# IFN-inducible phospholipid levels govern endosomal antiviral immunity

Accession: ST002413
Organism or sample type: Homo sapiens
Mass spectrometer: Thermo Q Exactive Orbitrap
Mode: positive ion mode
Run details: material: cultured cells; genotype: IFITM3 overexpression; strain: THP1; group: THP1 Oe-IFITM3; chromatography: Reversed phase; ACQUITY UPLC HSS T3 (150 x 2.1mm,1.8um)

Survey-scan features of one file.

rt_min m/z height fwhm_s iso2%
0.79 598.0681 3.7e4 5 -
0.79 401.1305 1.4e4 4 -
0.81 305.0979 3.1e4 7 -
0.81 327.0796 2.0e4 4 -
0.81 691.0609 1.8e4 4 -
0.82 560.0789 3.3e5 5 -
0.82 669.0785 2.6e5 7 44
0.82 630.0707 2.5e5 5 -
0.82 422.0357 2.5e5 8 -
0.82 340.0811 1.8e5 5 -
0.82 328.0572 1.5e5 5 -
0.82 589.0444 1.5e5 5 -
0.82 625.1150 1.2e5 5 -
0.82 567.0622 8.4e4 5 -
0.82 138.0549 8.3e4 10 -
0.82 426.9912 7.6e4 5 -
0.82 652.0529 6.4e4 4 -
0.82 356.0580 5.3e4 5 -
0.82 401.0609 5.1e4 5 -
0.82 395.0870 4.5e4 4 -
0.82 437.1336 4.4e4 6 -
0.82 611.0264 4.2e4 4 -
0.82 646.0366 3.7e4 3 -
0.82 299.0851 3.0e4 3 -
0.82 673.0705 2.3e4 6 -
0.82 665.0061 2.2e4 3 -
0.82 274.9714 1.8e4 3 -
0.82 435.1181 1.8e4 4 -
0.82 419.1412 1.8e4 4 -
0.82 651.1063 1.7e4 3 -
0.82 572.0677 1.7e4 3 -
0.82 674.0726 1.7e4 5 -
0.82 320.0552 1.5e4 4 -
0.82 362.0622 1.5e4 3 -
0.82 664.0085 1.4e4 3 -
0.82 605.0109 1.4e4 3 -
0.84 615.1533 2.5e5 8 7
0.84 635.1412 9.5e4 8 25
0.84 177.0328 7.6e4 5 -
0.84 231.0433 6.3e4 6 -
0.84 322.0773 5.4e4 10 -
0.84 288.0645 4.9e4 8 -
0.84 234.0250 3.0e4 3 -
0.84 292.9819 3.0e4 4 -
0.84 506.0988 2.4e4 3 -
0.84 307.0325 1.8e4 4 -
0.84 335.0429 1.8e4 5 -
0.84 235.2014 1.4e4 5 -
0.84 307.5847 9.9e4 6 -
0.84 249.0716 4.7e4 7 -
0.84 403.1402 4.5e4 3 -
0.84 322.0695 3.9e4 7 -
0.84 263.0871 3.6e4 6 -
0.84 216.0144 3.1e4 4 -
0.84 245.0768 2.8e4 6 -
0.84 159.0190 2.7e4 41 -
0.84 786.1642 2.4e4 3 -
0.84 611.1436 2.3e4 5 -
0.86 139.9880 2.0e5 18 -
0.86 290.9777 7.3e4 4 -
0.86 350.0015 5.9e4 4 -
0.86 308.9750 5.8e4 3 -
0.86 350.0386 4.1e4 4 -
0.86 511.0965 2.4e4 4 -
0.87 289.9802 2.9e5 5 -
0.87 484.1164 2.5e5 8 -
0.87 331.0067 2.1e5 5 -
0.87 483.0146 1.5e5 5 -
0.87 751.0877 1.4e5 3 -
0.87 291.9755 1.1e5 5 -
0.87 333.0024 8.8e4 5 -
0.87 396.0066 8.4e4 3 -
0.87 714.1143 7.7e4 3 -
0.87 485.0097 7.2e4 5 -
0.87 664.1155 5.9e4 4 -
0.87 645.1309 5.7e4 6 -
0.87 195.0165 2.8e4 5 -
0.89 349.0539 2.8e5 6 -
0.89 300.0885 1.4e5 5 -
0.89 131.0242 1.3e5 5 -
0.89 213.0156 1.3e5 6 -
0.89 304.0592 1.2e5 6 -
0.89 404.0251 1.2e5 6 -
0.89 402.2121 1.1e5 5 -
0.89 389.1313 1.1e5 5 -
0.89 274.0681 1.0e5 5 -
0.89 655.1533 8.5e4 5 -
0.89 448.0349 8.5e4 3 -
0.89 194.1175 8.4e4 10 -
0.89 262.1285 8.3e4 5 -
0.89 273.0368 7.9e4 6 -
0.89 444.0310 7.8e4 5 -
0.89 272.0874 6.7e4 6 -
0.89 291.1296 6.7e4 6 -
0.89 337.0168 6.5e4 5 -
0.89 315.0589 6.4e4 6 -
0.89 225.0156 6.2e4 5 -
0.89 559.1056 6.2e4 3 -
0.89 706.0642 5.5e4 3 -
0.89 295.1136 5.5e4 5 -
0.89 344.0789 5.2e4 3 -
0.89 470.1438 4.9e4 3 -
0.89 580.9907 4.9e4 3 -
0.89 711.1264 4.8e4 5 -
0.89 502.9859 4.6e4 5 -
0.89 631.1427 4.4e4 5 -
0.89 227.0661 4.0e4 7 -
0.89 207.0053 3.6e4 5 -
0.89 260.0529 3.5e4 3 -
0.89 643.1693 3.4e4 5 -
0.89 289.1142 3.2e4 3 -
0.90 387.9569 3.0e5 5 -
0.90 333.0860 2.9e5 5 -
0.90 252.1075 2.6e5 5 -
0.90 472.0961 2.5e5 5 -
0.90 378.1327 2.5e5 5 -
0.90 152.0565 2.4e5 5 -
0.90 211.1934 2.3e5 4 -
0.90 165.6090 2.2e5 5 -
0.90 261.0369 1.8e5 6 -
0.90 291.0641 1.6e5 5 -
0.90 137.0457 1.5e5 5 -
0.90 310.1118 1.5e5 5 -
0.90 344.0910 1.4e5 5 -
0.90 346.1240 1.4e5 5 -
0.90 237.9547 1.3e5 5 -
0.90 243.0264 1.3e5 5 -
0.90 508.0030 1.3e5 5 -
0.90 408.0899 1.1e5 5 -
0.90 251.0694 1.0e5 5 -
0.90 171.0053 1.0e5 5 -
0.90 458.0802 9.3e4 5 -
0.90 394.1107 9.2e4 4 -
0.90 322.9926 9.2e4 5 -
0.90 307.1496 8.8e4 5 -
0.90 464.0811 8.3e4 7 -
0.90 346.9299 8.1e4 5 -
0.90 389.9524 8.1e4 5 -
0.90 695.1327 7.7e4 5 -
0.90 262.1030 7.6e4 5 -
0.90 173.0211 7.2e4 5 -
0.90 284.0529 6.6e4 3 -
0.90 333.0582 5.9e4 5 -
0.90 235.0922 5.8e4 6 -
0.90 362.1190 5.7e4 5 -
0.90 400.9313 5.2e4 3 -
0.90 344.1085 5.1e4 3 -
0.90 349.1164 5.1e4 3 -
0.90 351.0333 4.8e4 3 -
0.90 249.1079 4.5e4 3 -
0.90 142.0321 4.4e4 5 -
0.90 423.0190 4.2e4 5 -
0.90 380.1483 4.1e4 4 -
0.90 277.1392 4.0e4 3 -
0.90 461.9870 3.9e4 3 -
0.90 350.1559 2.4e4 3 -
0.92 406.1230 2.4e5 3 -
0.92 456.1253 2.2e5 5 -
0.92 274.0920 1.5e5 5 -
0.92 338.1016 1.5e5 5 -
0.92 245.1131 1.3e5 5 -
0.92 209.1017 1.3e5 3 -
0.92 162.0218 1.3e5 5 -
0.92 231.0974 1.3e5 5 -
0.92 298.0526 1.3e5 5 -
0.92 290.0805 1.1e5 5 -
0.92 392.8818 1.1e5 3 -
0.92 205.0818 9.3e4 5 -
0.92 250.0379 8.8e4 3 -
0.92 245.0589 8.6e4 5 -
0.92 131.0340 7.7e4 5 -
0.92 236.9567 7.6e4 5 -
0.92 172.0603 7.5e4 3 -
0.92 303.0472 7.3e4 6 -
0.92 157.0608 6.1e4 4 -
0.92 294.9052 5.6e4 3 -
0.92 381.9607 5.3e4 5 -
0.92 335.9916 5.2e4 5 -
0.92 283.0190 4.7e4 6 -
0.92 236.1128 4.3e4 3 -
0.92 168.0655 4.1e4 7 -
0.92 334.9335 4.0e4 3 -
0.92 154.0168 4.0e4 3 -
0.92 161.0556 3.2e4 3 -
0.92 171.0762 3.3e5 5 -
0.92 190.1072 2.6e5 5 -
0.92 176.0552 2.2e5 3 -
0.92 353.1159 1.5e5 5 -
0.92 335.9317 1.4e5 5 -
0.92 189.0867 1.4e5 3 -
0.92 219.0973 1.3e5 3 -
0.92 158.0446 1.2e5 3 -
0.92 284.0798 1.0e5 3 -
0.92 178.0707 9.3e4 3 -
0.92 259.0926 9.0e4 5 -
0.92 228.1956 8.7e4 3 -
0.92 444.9071 7.4e4 5 -
0.92 373.9109 7.3e4 3 -
0.92 192.0865 6.5e4 3 -
0.92 162.0759 6.5e4 3 -
